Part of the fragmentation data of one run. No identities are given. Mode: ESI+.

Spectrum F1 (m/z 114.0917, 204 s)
strong (>30%): 114.0898 92.5405

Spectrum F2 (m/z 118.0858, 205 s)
strong (>30%): 118.0864
medium (5-30%): 101.0264

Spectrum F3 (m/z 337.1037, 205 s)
strong (>30%): 337.1033
medium (5-30%): 335.1779 334.6831 318.9717 316.8981 315.1031 311.0753 303.1775 298.8765 285.0659 277.1501 273.1371 269.0261 261.8362 254.1506 245.0461 231.9747 218.9260 166.1700 162.0672 140.9954

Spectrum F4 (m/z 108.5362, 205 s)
strong (>30%): 108.5361 98.5129 87.0016
medium (5-30%): 97.5186

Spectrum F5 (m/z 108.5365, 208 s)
strong (>30%): 96.0070 88.0226 87.0016
medium (5-30%): 99.8907

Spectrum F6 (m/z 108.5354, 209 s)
strong (>30%): 98.0160 96.0090 87.0907 87.0053

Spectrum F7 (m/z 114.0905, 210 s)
strong (>30%): 114.0953
medium (5-30%): 113.0642

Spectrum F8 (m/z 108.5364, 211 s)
strong (>30%): 100.0954 90.9468 87.0090

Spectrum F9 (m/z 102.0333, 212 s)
strong (>30%): 97.0265 88.0231 79.0182

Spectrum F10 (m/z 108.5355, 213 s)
strong (>30%): 98.5116 78.0000

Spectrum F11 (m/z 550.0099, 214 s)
strong (>30%): 540.5124 526.9896 489.1346 367.9291 337.0990 331.2301 264.9595 246.9265 165.9857 159.0096
medium (5-30%): 531.5100 529.0837 515.1118 496.1325 470.9595 468.9427 455.0772 405.9587 371.7215 352.8120 342.9052 338.1217 337.9755 336.8836 283.0793 283.0157 278.9669 252.0824

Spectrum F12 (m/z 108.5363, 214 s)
strong (>30%): 105.0154 100.0219 95.0124 87.0054

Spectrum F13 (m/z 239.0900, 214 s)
strong (>30%): 239.0878 223.0279 214.9937 195.1265 163.0755 141.0924 83.0878
medium (5-30%): 233.0388 90.9733

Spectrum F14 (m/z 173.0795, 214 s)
strong (>30%): 173.0805
medium (5-30%): 150.0157 149.9354 131.0826 130.9642 125.9869 113.0960 106.9925 101.0264 96.0870

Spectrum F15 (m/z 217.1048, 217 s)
strong (>30%): 217.1066 149.9913 141.9697 127.1162 97.1009 95.0860 80.9489
medium (5-30%): 184.8194

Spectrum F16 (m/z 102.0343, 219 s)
strong (>30%): 100.0338 97.0284 90.0164 88.0233

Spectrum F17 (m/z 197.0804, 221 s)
strong (>30%): 197.0789 182.1267 137.0577 133.0839 133.0357 113.0600
medium (5-30%): 91.0681

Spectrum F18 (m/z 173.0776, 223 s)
strong (>30%): 173.0771 154.9892 140.1682 138.0626 129.0691
medium (5-30%): 151.9772 141.9531 127.0736 95.0860

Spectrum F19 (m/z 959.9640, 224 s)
strong (>30%): 959.9635 550.8490
medium (5-30%): 958.0460 957.9882 950.0269 947.6815 937.3186 897.2701 880.7036 871.8236 809.7072 690.3218 659.1090 658.7263 655.9791 645.8304 637.6620 619.8766 602.0451 495.8001 466.9083 318.9398 227.1106
weak (<5%): 948.8446 929.2232

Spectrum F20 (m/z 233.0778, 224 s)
strong (>30%): 233.0777 214.9119 151.0791
medium (5-30%): 217.1152 212.9812 207.0495 173.0748 114.0917 99.0777

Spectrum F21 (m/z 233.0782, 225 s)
strong (>30%): 233.0807 217.1120 186.9986 173.0841 157.0876 129.0533 117.9675 85.9976
medium (5-30%): 218.1120 215.0839 211.0909 155.1080 124.9891

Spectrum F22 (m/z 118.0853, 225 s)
strong (>30%): 118.0855

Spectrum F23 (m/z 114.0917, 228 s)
strong (>30%): 114.0916
medium (5-30%): 98.9373

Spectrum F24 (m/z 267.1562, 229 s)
strong (>30%): 267.1546 260.1312 251.1870 250.1420 246.0651 163.0813

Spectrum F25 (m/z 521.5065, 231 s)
strong (>30%): 519.3302 518.9996 507.4839 503.2651 503.1492 498.9915 498.4957 442.9082 431.9279 416.8334 367.0452 355.0075 341.2399 320.9173 304.2000 295.0675 269.1244 261.1069 247.9272 199.1795 184.1338
medium (5-30%): 513.3449 444.0009 424.9247 400.2554
weak (<5%): 295.7987

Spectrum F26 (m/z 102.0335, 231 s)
strong (>30%): 97.0287 97.0264 97.0185 88.0227 79.0173
medium (5-30%): 79.0730

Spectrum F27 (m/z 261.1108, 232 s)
strong (>30%): 243.9957 242.1175 227.1617 137.0973 125.0337
medium (5-30%): 102.8912

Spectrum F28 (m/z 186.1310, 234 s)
strong (>30%): 186.1288 181.1261 169.0888 167.1093 164.1136 163.1180 162.9848 146.1068 116.9729 93.0710
medium (5-30%): 157.1425 145.1043 139.1181 126.8721 125.0337

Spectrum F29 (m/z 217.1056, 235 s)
strong (>30%): 217.1049 139.0783
medium (5-30%): 139.0384 111.0431

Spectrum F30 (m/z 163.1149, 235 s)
strong (>30%): 163.1118 146.1083 119.0475 105.0358 103.0506 100.8866 97.9924 84.9611
medium (5-30%): 127.0916

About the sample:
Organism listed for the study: Homo sapiens
Mass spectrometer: maXis
Preparation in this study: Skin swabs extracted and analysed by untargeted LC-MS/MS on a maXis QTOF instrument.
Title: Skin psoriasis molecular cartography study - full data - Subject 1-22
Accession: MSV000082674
